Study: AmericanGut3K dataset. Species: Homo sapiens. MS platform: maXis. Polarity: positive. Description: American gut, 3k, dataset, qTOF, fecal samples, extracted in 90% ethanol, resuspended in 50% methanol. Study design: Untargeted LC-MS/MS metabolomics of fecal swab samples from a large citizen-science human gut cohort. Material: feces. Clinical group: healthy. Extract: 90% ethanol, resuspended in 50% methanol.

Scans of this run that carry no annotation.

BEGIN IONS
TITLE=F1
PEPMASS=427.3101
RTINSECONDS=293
409.279 15
172.143 10
171.139 100
END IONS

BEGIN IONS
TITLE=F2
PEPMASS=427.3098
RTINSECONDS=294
410.287 5
409.281 10
172.143 13
171.139 100
END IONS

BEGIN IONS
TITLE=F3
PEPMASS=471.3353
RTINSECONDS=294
469.207 4
454.307 5
453.308 12
172.143 10
171.139 100
89.060 6
END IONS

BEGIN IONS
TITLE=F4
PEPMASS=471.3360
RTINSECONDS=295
454.307 6
453.306 18
172.142 11
171.139 100
END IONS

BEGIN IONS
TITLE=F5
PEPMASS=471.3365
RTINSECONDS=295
454.309 5
453.307 19
172.142 9
171.139 100
END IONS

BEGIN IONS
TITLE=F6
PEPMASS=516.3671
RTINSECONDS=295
514.360 22
498.332 5
497.333 20
172.142 12
171.139 100
133.087 4
END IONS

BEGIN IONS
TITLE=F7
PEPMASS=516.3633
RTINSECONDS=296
514.358 18
497.334 18
172.142 9
171.139 100
END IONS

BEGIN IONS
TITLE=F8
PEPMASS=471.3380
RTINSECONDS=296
454.310 6
453.307 16
172.142 8
171.139 100
END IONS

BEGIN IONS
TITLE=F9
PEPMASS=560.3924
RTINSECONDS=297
558.386 41
542.362 6
541.359 20
172.143 11
171.139 100
133.085 6
89.060 6
END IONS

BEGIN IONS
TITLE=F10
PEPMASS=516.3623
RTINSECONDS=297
514.358 23
498.336 5
497.332 19
172.142 9
171.139 100
133.088 4
89.060 5
END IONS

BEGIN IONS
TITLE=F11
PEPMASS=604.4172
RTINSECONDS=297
602.411 44
586.389 5
585.384 13
172.142 15
171.139 100
133.087 7
89.060 5
END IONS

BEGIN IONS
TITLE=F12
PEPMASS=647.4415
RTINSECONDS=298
647.444 28
629.412 13
172.141 12
171.139 100
133.088 6
89.061 7
END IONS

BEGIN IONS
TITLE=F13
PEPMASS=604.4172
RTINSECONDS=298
604.416 4
602.411 50
586.388 5
585.385 13
172.143 11
171.139 100
133.086 7
89.060 6
END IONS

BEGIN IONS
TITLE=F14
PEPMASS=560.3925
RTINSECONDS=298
558.386 39
542.358 4
541.359 18
172.142 10
171.139 100
133.087 5
89.060 5
END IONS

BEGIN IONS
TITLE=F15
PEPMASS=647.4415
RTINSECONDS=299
647.441 24
630.415 7
629.412 14
172.143 10
171.139 100
133.087 7
END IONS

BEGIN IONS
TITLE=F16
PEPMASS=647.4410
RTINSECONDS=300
647.441 15
630.411 5
629.414 11
172.142 11
171.139 100
133.087 9
89.060 7
END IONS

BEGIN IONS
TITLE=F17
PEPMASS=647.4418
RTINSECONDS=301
647.438 12
629.412 11
172.143 8
171.139 100
133.086 6
89.060 6
END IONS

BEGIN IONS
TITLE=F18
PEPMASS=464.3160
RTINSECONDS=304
456.295 11
416.161 13
415.144 9
410.171 9
409.170 20
396.152 17
393.146 10
391.142 14
385.211 12
325.202 14
307.189 10
305.048 9
273.165 16
265.201 11
206.167 11
205.197 11
177.117 14
172.143 14
171.139 100
147.126 12
133.088 15
131.090 9
END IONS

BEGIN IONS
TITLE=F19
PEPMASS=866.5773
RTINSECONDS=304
866.573 100
849.539 10
780.995 10
767.523 11
699.035 12
692.380 12
613.326 10
605.425 10
549.130 13
492.726 10
454.063 11
399.759 11
347.210 11
343.133 10
254.103 11
253.197 10
215.164 11
172.143 16
171.138 67
147.084 10
133.088 18
79.053 10
END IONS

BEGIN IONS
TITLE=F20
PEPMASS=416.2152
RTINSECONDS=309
135.080 10
120.088 10
119.086 100
END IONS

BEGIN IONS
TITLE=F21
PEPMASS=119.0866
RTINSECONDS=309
119.088 100
92.058 56
END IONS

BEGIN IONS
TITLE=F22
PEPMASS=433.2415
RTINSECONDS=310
423.169 6
416.217 14
415.212 32
405.160 7
281.138 12
136.084 5
135.081 50
120.089 10
119.086 100
91.041 6
END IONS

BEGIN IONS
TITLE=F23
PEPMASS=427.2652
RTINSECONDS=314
427.271 10
425.253 5
423.174 6
409.267 6
408.254 23
405.172 4
366.220 5
365.213 7
327.996 4
286.248 15
285.243 100
254.247 8
216.068 6
211.158 5
198.056 4
155.005 5
END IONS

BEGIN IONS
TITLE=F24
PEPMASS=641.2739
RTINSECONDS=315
641.275 100
639.321 16
639.281 21
625.895 10
589.181 9
582.267 18
581.256 41
521.232 12
516.215 10
460.240 8
459.264 12
314.305 10
313.270 13
258.184 8
234.977 11
232.127 8
217.160 8
203.149 17
199.148 12
163.155 12
133.105 11
131.084 11
END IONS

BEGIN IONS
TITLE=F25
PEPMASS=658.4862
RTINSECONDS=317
658.488 13
656.477 21
655.327 47
641.967 14
616.172 25
595.307 15
591.472 16
557.170 12
500.289 12
483.352 14
407.308 15
349.260 31
330.208 31
315.196 12
291.214 14
233.174 46
222.118 12
185.153 14
175.130 40
118.095 19
117.091 100
117.065 14
END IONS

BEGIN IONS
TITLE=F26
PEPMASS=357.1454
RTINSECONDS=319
357.147 100
355.248 4
332.196 15
330.923 5
321.282 5
315.178 10
314.182 9
310.977 7
280.209 5
255.008 6
213.864 7
136.079 7
106.064 10
91.053 9
END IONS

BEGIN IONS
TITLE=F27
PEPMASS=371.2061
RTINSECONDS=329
371.207 100
369.319 11
368.311 9
346.210 18
342.213 21
337.235 17
309.206 8
265.020 10
255.972 11
254.924 13
251.204 12
229.056 13
219.140 9
199.113 11
192.098 10
184.989 11
159.013 9
151.073 14
145.101 10
131.084 14
92.061 13
81.074 10
END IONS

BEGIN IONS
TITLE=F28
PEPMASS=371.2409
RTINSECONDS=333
371.243 100
369.353 1
369.221 1
352.253 1
346.209 1
338.010 1
337.224 1
249.097 1
245.133 1
215.180 1
201.176 1
194.130 1
183.138 1
175.933 1
109.066 1
END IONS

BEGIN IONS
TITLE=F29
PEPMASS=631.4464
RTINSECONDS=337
631.446 15
614.417 5
613.415 10
200.173 9
199.170 100
133.086 7
89.060 5
END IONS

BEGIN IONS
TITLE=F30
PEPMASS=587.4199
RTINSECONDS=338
587.420 8
569.390 10
200.173 12
199.171 100
89.060 5
END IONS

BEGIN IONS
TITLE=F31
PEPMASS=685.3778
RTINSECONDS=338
683.467 11
683.372 22
683.318 17
682.426 19
682.307 23
681.431 22
677.390 11
622.287 8
606.422 48
605.426 100
605.322 7
602.469 13
344.229 23
297.154 7
221.143 9
199.172 41
133.082 11
132.088 7
102.069 8
90.063 7
89.060 27
81.035 8
END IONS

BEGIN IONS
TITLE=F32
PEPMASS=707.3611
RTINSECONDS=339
707.363 100
704.479 6
704.434 8
700.642 7
627.469 7
607.435 15
606.421 14
605.412 15
587.417 22
397.246 7
351.182 6
344.231 7
317.167 5
293.235 7
288.207 5
283.176 5
281.107 5
177.107 5
169.194 6
133.091 9
93.072 6
89.061 19
END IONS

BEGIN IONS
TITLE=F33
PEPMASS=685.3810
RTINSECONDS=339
683.343 11
683.306 9
682.301 27
681.300 10
655.372 7
622.282 9
606.425 38
605.427 100
602.461 9
561.387 7
551.470 10
363.194 10
350.274 9
237.175 7
221.140 12
199.169 18
182.059 7
158.103 7
155.026 8
133.089 13
117.090 8
89.058 14
END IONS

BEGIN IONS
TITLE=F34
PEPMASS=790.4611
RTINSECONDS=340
695.482 9
694.476 51
693.476 100
689.531 5
199.168 6
133.087 7
END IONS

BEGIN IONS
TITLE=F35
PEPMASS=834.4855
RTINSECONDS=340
739.517 6
738.503 39
737.502 100
734.549 4
733.553 10
732.548 5
133.089 6
END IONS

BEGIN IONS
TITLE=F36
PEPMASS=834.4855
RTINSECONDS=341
739.508 9
738.505 37
737.502 100
733.553 7
END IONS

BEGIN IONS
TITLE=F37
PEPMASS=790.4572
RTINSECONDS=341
695.483 11
694.482 36
693.476 100
693.399 5
690.523 6
END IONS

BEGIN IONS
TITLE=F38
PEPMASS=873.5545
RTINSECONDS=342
782.535 23
781.530 100
781.386 5
778.587 11
777.578 37
777.294 4
776.564 81
760.546 6
759.551 10
529.264 8
395.258 4
342.211 4
177.111 13
169.196 5
89.060 7
END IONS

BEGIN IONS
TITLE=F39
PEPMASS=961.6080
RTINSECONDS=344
949.572 5
944.566 6
871.583 6
870.594 19
869.580 100
869.496 9
867.632 5
866.642 8
866.382 5
865.629 37
864.626 86
847.598 9
800.941 5
730.260 5
454.284 6
371.234 6
301.269 5
210.069 5
177.113 7
133.084 11
131.070 5
117.072 8
END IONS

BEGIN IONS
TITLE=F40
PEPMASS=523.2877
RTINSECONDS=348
523.291 100
521.278 27
466.217 10
465.247 33
463.261 17
443.264 18
405.221 15
403.250 11
384.244 16
383.246 13
345.205 11
343.220 9
323.221 14
263.201 10
219.215 9
204.180 8
203.181 45
149.098 8
147.115 21
133.090 18
121.104 8
119.088 10
END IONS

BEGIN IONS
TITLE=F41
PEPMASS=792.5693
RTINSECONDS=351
792.580 31
790.585 24
789.393 4
789.349 5
775.534 5
773.566 5
696.480 7
695.497 9
694.478 29
693.479 100
454.294 8
175.135 5
133.087 9
117.092 8
89.060 11
85.101 4
END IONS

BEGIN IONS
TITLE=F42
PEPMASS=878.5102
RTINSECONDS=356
783.532 12
782.528 39
781.531 100
777.580 7
END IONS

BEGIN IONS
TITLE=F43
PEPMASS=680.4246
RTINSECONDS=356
658.904 12
615.858 11
605.423 42
601.472 53
600.472 100
583.434 32
561.302 17
541.300 13
415.250 15
415.214 11
407.213 22
363.255 11
359.223 14
341.697 11
341.215 12
252.173 12
225.094 10
221.138 12
191.120 14
177.114 65
175.118 12
89.061 30
END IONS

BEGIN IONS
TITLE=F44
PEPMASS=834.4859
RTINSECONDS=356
739.512 11
738.505 41
737.502 100
733.556 7
END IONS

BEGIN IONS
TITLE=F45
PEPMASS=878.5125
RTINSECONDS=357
783.536 13
782.533 43
781.527 100
777.574 10
END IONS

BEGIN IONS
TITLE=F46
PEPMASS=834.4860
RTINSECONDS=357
739.514 8
738.508 42
737.501 100
733.556 6
133.087 5
END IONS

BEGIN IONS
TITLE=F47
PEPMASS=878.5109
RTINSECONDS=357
783.534 10
782.531 36
781.528 100
777.574 8
END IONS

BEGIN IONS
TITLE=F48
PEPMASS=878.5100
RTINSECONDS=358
783.536 9
782.531 37
781.530 100
777.577 7
133.087 5
END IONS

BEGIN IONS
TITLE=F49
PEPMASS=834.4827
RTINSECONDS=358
759.541 4
739.510 8
738.509 42
737.502 100
733.546 6
177.112 4
89.060 4
END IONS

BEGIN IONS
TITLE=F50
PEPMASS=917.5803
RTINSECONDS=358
827.563 4
826.561 27
825.552 100
822.606 8
821.599 26
820.600 63
804.572 6
803.566 7
309.192 5
177.111 9
133.088 15
END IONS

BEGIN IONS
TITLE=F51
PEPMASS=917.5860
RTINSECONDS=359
913.481 4
826.560 19
825.555 100
822.607 7
821.606 24
820.598 42
803.577 6
790.000 6
213.223 4
177.114 6
133.087 12
END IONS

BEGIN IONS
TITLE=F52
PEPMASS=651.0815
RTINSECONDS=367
651.081 46
649.096 19
645.406 23
643.748 14
643.422 28
495.251 15
407.197 12
291.230 31
254.143 16
247.205 37
221.139 22
199.126 17
177.113 51
166.093 17
155.101 19
146.093 12
133.087 100
124.082 22
121.066 18
89.060 86
87.045 34
85.102 13
END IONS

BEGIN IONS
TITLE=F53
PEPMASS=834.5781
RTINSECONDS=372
834.579 72
833.048 15
832.549 21
817.554 5
228.205 13
227.202 100
177.113 7
133.087 13
89.060 10
END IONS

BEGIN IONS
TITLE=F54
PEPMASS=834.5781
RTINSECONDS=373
834.579 47
833.044 6
832.541 5
228.205 17
227.202 100
177.113 4
133.087 10
89.060 11
END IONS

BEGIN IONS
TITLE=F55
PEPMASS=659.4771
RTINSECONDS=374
659.478 13
641.448 8
228.205 14
227.202 100
133.087 9
89.060 7
END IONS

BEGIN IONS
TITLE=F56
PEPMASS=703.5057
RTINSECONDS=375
703.504 16
685.474 8
228.205 15
227.202 100
133.087 8
89.060 8
END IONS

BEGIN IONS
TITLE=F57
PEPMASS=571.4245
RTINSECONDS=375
571.424 10
554.399 5
553.396 15
228.205 14
227.202 100
133.086 5
END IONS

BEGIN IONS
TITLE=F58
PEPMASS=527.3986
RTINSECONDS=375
527.397 4
510.373 5
509.369 15
228.205 17
227.202 100
133.087 4
END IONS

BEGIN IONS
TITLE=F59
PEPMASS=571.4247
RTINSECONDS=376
571.424 12
554.399 6
553.395 21
228.205 14
227.202 100
133.087 5
89.060 4
END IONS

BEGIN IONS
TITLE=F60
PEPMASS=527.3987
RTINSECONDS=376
527.401 5
510.374 5
509.368 14
228.205 15
227.202 100
END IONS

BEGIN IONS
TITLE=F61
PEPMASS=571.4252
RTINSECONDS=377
571.425 9
554.399 4
553.394 13
228.205 15
227.202 100
133.086 4
89.060 4
END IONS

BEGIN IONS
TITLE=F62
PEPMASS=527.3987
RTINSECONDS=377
527.399 5
510.373 5
509.368 15
228.205 14
227.202 100
133.086 4
END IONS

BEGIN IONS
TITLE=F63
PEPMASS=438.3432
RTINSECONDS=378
438.341 4
421.316 10
228.205 16
227.202 100
END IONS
